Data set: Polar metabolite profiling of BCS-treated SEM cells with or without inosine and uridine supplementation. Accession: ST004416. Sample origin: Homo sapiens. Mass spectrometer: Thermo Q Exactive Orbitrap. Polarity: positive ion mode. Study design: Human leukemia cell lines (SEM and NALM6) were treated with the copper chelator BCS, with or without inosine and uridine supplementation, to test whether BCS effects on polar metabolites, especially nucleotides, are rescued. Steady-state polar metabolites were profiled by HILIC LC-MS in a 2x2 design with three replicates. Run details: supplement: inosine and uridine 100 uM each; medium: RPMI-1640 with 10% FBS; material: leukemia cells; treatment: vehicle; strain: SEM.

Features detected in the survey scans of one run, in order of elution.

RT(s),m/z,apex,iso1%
377,261.144,6.4e5,-
377,462.092,6.3e5,-
377,263.087,6.2e5,-
377,174.076,6.0e5,-
377,410.374,6.0e5,-
377,480.115,6.0e5,-
377,488.358,6.0e5,-
377,380.167,5.9e5,-
377,680.479,5.9e5,53
377,171.076,5.8e5,-
377,438.378,5.5e5,-
377,377.166,5.5e5,-
377,538.004,5.5e5,-
377,482.405,5.5e5,-
377,213.087,5.4e5,-
377,444.331,5.2e5,-
377,300.201,5.2e5,-
377,192.087,5.2e5,-
377,241.154,5.1e5,-
377,277.103,5.1e5,-
377,309.227,4.9e5,-
377,260.076,4.7e5,-
377,323.108,4.7e5,-
377,248.076,4.7e5,-
377,157.061,4.7e5,-
377,526.431,4.6e5,-
377,186.076,4.5e5,-
377,190.107,4.5e5,-
377,227.183,4.4e5,-
377,403.305,4.4e5,-
377,256.092,4.4e5,-
377,306.081,4.3e5,-
377,245.076,4.3e5,-
377,367.005,4.1e5,-
377,229.082,4.0e5,-
377,187.108,4.0e5,-
377,172.061,3.9e5,-
377,182.048,3.8e5,-
377,344.227,3.8e5,-
377,708.487,3.7e5,-
